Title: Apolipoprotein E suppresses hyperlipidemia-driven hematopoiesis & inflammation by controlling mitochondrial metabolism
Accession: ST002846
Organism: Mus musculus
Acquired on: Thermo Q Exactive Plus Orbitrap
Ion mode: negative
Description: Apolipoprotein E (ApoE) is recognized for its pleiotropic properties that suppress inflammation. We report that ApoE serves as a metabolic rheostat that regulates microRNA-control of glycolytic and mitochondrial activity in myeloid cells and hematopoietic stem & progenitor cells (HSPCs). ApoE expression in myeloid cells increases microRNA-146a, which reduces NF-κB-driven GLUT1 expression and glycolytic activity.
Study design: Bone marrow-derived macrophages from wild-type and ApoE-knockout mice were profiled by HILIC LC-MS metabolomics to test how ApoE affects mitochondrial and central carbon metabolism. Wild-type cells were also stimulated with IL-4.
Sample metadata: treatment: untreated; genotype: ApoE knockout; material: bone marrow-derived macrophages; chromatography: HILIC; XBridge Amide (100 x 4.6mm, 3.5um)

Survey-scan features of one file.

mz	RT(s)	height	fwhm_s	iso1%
264.1360	223	9.9e4	8	-
225.0807	223	9.5e4	11	-
325.1325	223	9.4e4	8	-
270.7786	223	9.1e4	8	-
261.1498	223	8.9e4	13	-
235.1705	225	7.7e5	8	-
139.0072	225	6.7e5	8	-
255.1010	225	6.1e5	8	-
257.1033	225	5.4e5	17	-
199.0073	225	4.2e5	8	-
253.1811	225	3.7e5	15	-
253.1111	225	2.9e5	11	-
393.1329	225	2.3e5	7	-
766.5462	225	2.3e5	8	45
159.0300	225	2.2e5	8	-
198.0774	225	2.1e5	8	-
305.1400	225	1.5e5	13	-
167.0203	225	1.5e5	7	-
327.2545	225	1.3e5	16	-
361.1662	225	1.2e5	7	-
450.1542	225	1.2e5	8	-
299.1867	226	4.3e5	25	-
239.1654	226	4.2e5	20	-
790.5685	226	4.0e5	7	51
251.1654	226	3.4e5	16	-
297.2075	226	3.2e5	25	-
131.0351	226	2.1e5	21	-
236.0786	226	2.1e5	7	-
325.1428	226	1.1e5	10	-
303.0489	228	8.0e5	12	-
313.2388	228	4.8e5	12	-
169.1236	228	4.3e5	12	-
281.1184	228	3.8e5	7	-
315.7346	228	3.4e5	7	-
277.0072	228	2.5e5	15	-
99.0815	228	2.1e5	12	-
116.0255	228	7.8e4	16	-
342.1749	230	9.3e5	7	28
267.0908	230	5.9e5	15	-
449.1515	230	5.2e5	12	-
230.1187	230	4.5e5	8	-
135.0202	230	3.0e5	48	-
223.1705	230	3.0e5	7	-
91.0303	230	2.9e5	101	-
137.0359	230	2.8e5	5	-
101.0608	230	2.6e5	12	-
279.1733	230	1.9e5	7	-
319.1557	230	1.8e5	10	-
174.0233	231	8.0e5	7	-
269.1759	231	8.0e5	18	-
225.1498	231	7.5e5	15	-
351.1853	231	5.3e5	7	-
315.2545	231	4.2e5	10	-
193.0179	231	2.8e5	8	-
347.2079	231	1.6e5	8	-
197.0489	231	1.2e5	57	-
245.1032	233	9.9e5	7	-
271.1552	233	9.7e5	8	-
209.0951	233	9.5e5	7	-
287.1502	233	9.5e5	8	-
241.1084	233	9.4e5	8	-
143.0715	233	9.1e5	7	-
261.1345	233	8.7e5	8	-
251.1328	233	8.1e5	8	-
217.1083	233	8.0e5	8	-
211.1342	233	7.9e5	15	-
197.1185	233	7.9e5	8	-
528.2732	233	7.6e5	7	-
289.1296	233	7.6e5	8	-
401.0874	233	7.2e5	5	-
287.1866	233	7.0e5	8	-
275.1500	233	7.0e5	8	-
317.1974	233	6.7e5	8	-
225.1134	233	6.7e5	8	-
179.0716	233	6.5e5	7	-
289.1659	233	6.4e5	18	-
305.1610	233	6.4e5	7	-
259.1189	233	6.4e5	10	-
231.0875	233	6.2e5	12	-
289.1021	233	6.2e5	5	-
297.1709	233	6.1e5	8	-
205.0872	233	6.0e5	8	-
524.2995	233	6.0e5	7	-
175.0978	233	5.9e5	10	-
365.1182	233	5.7e5	5	-
127.1129	233	5.4e5	7	-
207.0702	233	5.2e5	8	-
451.3075	233	5.2e5	5	-
329.1763	233	5.2e5	5	-
156.9964	233	5.2e5	7	-
271.1189	233	5.1e5	8	-
480.3101	233	5.1e5	5	-
267.1240	233	5.0e5	7	-
283.1554	233	5.0e5	8	-
303.1815	233	4.6e5	7	-
301.1659	233	4.6e5	8	-
323.1538	233	4.5e5	7	-
285.1709	233	4.5e5	21	-
235.1017	233	4.5e5	8	-
886.5601	233	4.5e5	5	-
436.2842	233	4.3e5	5	-
247.1553	233	4.2e5	8	-
299.1502	233	4.1e5	8	-
149.0610	233	4.1e5	8	-
169.0874	233	4.1e5	8	-
313.1662	233	4.1e5	20	-
261.1708	233	4.0e5	8	-
349.1332	233	3.8e5	7	-
315.1813	233	3.8e5	7	-
165.0229	233	3.6e5	7	-
580.3639	233	3.5e5	5	-
243.0877	233	3.4e5	12	-
331.1766	233	3.4e5	8	-
303.1452	233	3.3e5	8	-
329.1982	233	3.3e5	10	-
242.1481	233	3.3e5	7	-
167.1079	233	3.2e5	8	-
125.0973	233	3.2e5	7	-
267.1966	233	3.2e5	7	-
301.2387	233	3.2e5	8	-
834.5337	233	3.2e5	5	-
383.2080	233	3.2e5	10	-
337.1682	233	3.1e5	8	-
247.1189	233	3.1e5	8	-
233.1394	233	3.0e5	8	-
281.1422	233	3.0e5	8	-
315.1261	233	3.0e5	8	-
155.1079	233	2.9e5	18	-
293.1396	233	2.9e5	10	-
153.0923	233	2.9e5	8	-
219.1239	233	2.9e5	7	-
315.1452	233	2.8e5	8	-
283.1187	233	2.8e5	8	-
275.1865	233	2.8e5	5	-
203.0928	233	2.7e5	8	-
309.1375	233	2.7e5	10	-
183.1028	233	2.7e5	17	-
171.0665	233	2.7e5	23	-
343.2135	233	2.6e5	7	-
335.1870	233	2.6e5	7	-
359.2082	233	2.5e5	8	-
289.2023	233	2.4e5	7	-
291.1451	233	2.4e5	10	-
331.2132	233	2.4e5	7	-
345.1926	233	2.4e5	8	-
275.1136	233	2.4e5	13	-
301.1297	233	2.3e5	12	-
131.0715	233	2.3e5	13	-
329.1613	233	2.3e5	12	-
319.1768	233	2.2e5	13	-
295.1219	233	2.2e5	7	-
219.1029	233	2.2e5	7	-
357.1928	233	2.2e5	8	-
223.1341	233	2.2e5	10	-
279.1268	233	2.1e5	7	-
327.1455	233	2.1e5	8	-
233.1031	233	2.1e5	15	-
297.1347	233	2.0e5	53	-
303.2180	233	2.0e5	7	-
355.1764	233	2.0e5	23	-
263.1501	233	1.9e5	13	-
313.1438	233	1.9e5	12	-
237.1498	233	1.9e5	25	-
223.1116	233	1.8e5	10	-
274.1377	233	1.8e5	7	-
297.1011	233	1.7e5	8	-
117.0558	233	1.7e5	22	-
415.2709	233	1.7e5	15	-
191.0717	233	1.2e5	29	-
307.1125	235	6.1e5	8	-
197.0821	235	6.0e5	10	-
155.0352	235	4.8e5	10	-
126.9360	235	4.4e5	10	-
182.0461	235	4.2e5	7	-
200.0931	235	3.2e5	8	-
128.9331	235	3.1e5	10	-
599.3217	235	2.5e5	5	-
203.0563	235	2.4e5	8	-
129.0195	235	2.3e5	13	-
168.1033	235	2.1e5	7	-
365.1639	235	2.1e5	7	-
269.1059	235	1.9e5	7	-
305.1162	235	1.5e5	7	-
165.0195	235	1.3e5	28	-
84.9516	236	9.0e5	12	-
217.0719	236	4.0e5	10	-
173.0457	236	2.9e5	8	-
189.0770	236	2.5e5	12	-
161.0820	236	2.4e5	12	-
135.9712	238	1.7e5	7	-
117.9287	238	8.9e4	9	-
167.9319	240	8.5e5	7	-
235.9536	240	3.3e5	5	-
132.9465	240	2.8e5	7	-
357.1562	240	2.7e5	10	-
302.0554	240	2.6e5	33	-
234.9760	240	2.5e5	37	-
169.9290	240	2.4e5	5	-
119.9470	240	2.4e5	14	-
158.8711	240	2.0e5	7	-
